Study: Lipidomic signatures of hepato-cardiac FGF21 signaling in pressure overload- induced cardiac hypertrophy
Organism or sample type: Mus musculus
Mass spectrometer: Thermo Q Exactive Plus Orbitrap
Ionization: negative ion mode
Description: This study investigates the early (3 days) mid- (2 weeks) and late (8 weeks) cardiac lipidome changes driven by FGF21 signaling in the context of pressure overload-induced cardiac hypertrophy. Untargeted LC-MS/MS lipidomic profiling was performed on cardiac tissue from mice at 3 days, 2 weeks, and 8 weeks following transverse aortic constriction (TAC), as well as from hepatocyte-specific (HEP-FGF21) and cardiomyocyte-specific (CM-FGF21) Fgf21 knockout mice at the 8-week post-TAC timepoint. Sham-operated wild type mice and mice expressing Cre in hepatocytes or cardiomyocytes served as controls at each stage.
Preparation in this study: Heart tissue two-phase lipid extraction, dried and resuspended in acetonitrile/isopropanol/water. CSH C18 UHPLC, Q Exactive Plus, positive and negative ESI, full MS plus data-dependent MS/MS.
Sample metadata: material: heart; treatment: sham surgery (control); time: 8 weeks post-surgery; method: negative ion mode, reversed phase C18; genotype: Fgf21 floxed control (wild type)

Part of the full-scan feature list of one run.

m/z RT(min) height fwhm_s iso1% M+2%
198.864 3.55 6.4e5 12 - -
224.871 3.55 5.7e5 40 11 32
204.940 3.55 5.5e5 55 - -
200.851 3.55 5.3e5 11 - -
330.858 3.55 5.2e5 64 11 60
188.887 3.58 6.1e5 7 - -
867.519 3.60 1.5e6 7 53 -
161.884 3.60 7.9e5 30 16 13
164.894 3.60 6.9e5 30 - -
817.504 3.63 1.6e7 5 53 13
383.191 3.63 1.1e7 6 17 -
325.185 3.63 7.6e6 6 18 3
311.169 3.63 6.1e6 6 19 5
399.185 3.63 5.5e6 6 16 -
158.974 3.63 4.0e6 10 3 4
339.200 3.63 3.6e6 8 19 3
297.153 3.63 2.9e6 6 20 -
461.145 3.63 2.6e6 6 16 36
459.144 3.63 1.9e6 6 - -
458.145 3.63 1.9e6 6 - -
455.146 3.63 1.8e6 6 - -
683.475 3.63 1.8e6 5 - -
190.887 3.63 1.4e6 11 - -
460.146 3.63 1.3e6 6 - -
160.892 3.63 1.2e6 11 - -
265.148 3.63 1.2e6 6 - -
159.893 3.63 1.1e6 65 - -
156.894 3.63 1.1e6 11 - -
457.145 3.63 1.0e6 6 - -
187.888 3.63 8.2e5 8 - -
184.889 3.63 7.9e5 11 - -
158.892 3.63 6.4e5 22 - -
222.878 3.63 6.4e5 10 - -
161.893 3.63 6.3e5 27 - -
745.611 3.63 6.3e5 6 51 9
859.588 3.63 6.1e5 6 71 -
283.265 3.63 6.0e5 8 - -
429.353 3.72 6.1e5 4 24 -
697.491 3.83 5.1e6 4 43 10
793.504 3.84 5.8e5 5 49 14
769.504 3.97 1.6e6 5 45 11
896.546 4.02 1.0e6 6 55 16
604.532 4.17 5.3e5 4 31 -
872.546 4.20 4.2e6 7 53 15
808.493 4.24 6.8e5 5 50 18
156.894 4.25 5.6e5 32 - -
819.519 4.31 1.4e6 5 50 13
922.562 4.42 7.1e6 6 57 19
784.493 4.43 5.8e6 5 51 12
844.514 4.44 9.7e5 7 52 13
848.546 4.48 1.9e6 7 48 13
898.562 4.48 5.5e5 6 49 16
199.850 4.49 1.0e6 17 - -
201.858 4.49 6.5e5 15 5 -
719.535 4.51 6.0e5 6 36 10
822.530 4.56 3.6e6 7 49 -
881.520 4.56 1.5e6 6 54 17
190.887 4.58 6.9e5 9 - -
824.546 4.64 1.4e6 6 46 13
834.509 4.67 2.3e6 6 56 13
745.551 4.68 1.7e6 6 40 11
190.887 4.69 5.6e5 3 - -
898.562 4.70 4.4e6 7 53 16
771.519 4.73 6.6e5 6 43 13
810.509 4.73 6.0e5 6 40 16
760.493 4.73 5.1e5 6 49 12
474.374 4.77 5.7e5 5 29 -
457.384 4.78 1.2e7 5 27 3
411.378 4.78 1.2e6 5 26 4
848.546 4.80 6.5e6 12 50 14
924.578 4.81 2.4e6 6 57 16
199.850 4.81 6.3e5 5 - -
734.478 4.82 6.9e5 6 55 13
857.520 4.85 2.3e6 5 44 14
793.503 4.91 7.6e5 6 47 11
190.887 4.92 9.7e5 34 - -
160.891 4.92 9.1e5 31 - -
187.888 4.92 6.1e5 23 - -
202.939 4.92 5.5e5 76 - -
161.893 4.92 5.2e5 6 - -
874.561 4.93 8.3e7 7 54 16
156.894 4.93 7.3e5 12 - -
768.498 4.93 7.0e5 6 50 17
814.540 4.93 6.9e5 6 68 25
797.516 4.97 1.7e6 5 56 17
204.940 4.97 7.4e5 19 - -
760.493 4.98 4.3e6 7 44 12
810.509 5.00 1.9e6 7 58 13
883.534 5.00 9.6e5 7 59 16
833.520 5.03 6.2e5 6 48 18
848.546 5.07 1.7e6 7 49 -
836.525 5.09 5.1e5 5 53 20
733.551 5.13 1.3e6 7 44 11
243.899 5.13 8.1e5 8 - -
242.906 5.13 5.7e5 10 - -
156.894 5.13 5.1e5 7 - -
836.546 5.17 7.1e6 7 50 14
859.535 5.17 8.3e5 7 50 13
453.395 5.18 6.7e5 6 22 -
820.514 5.22 3.9e6 7 49 15
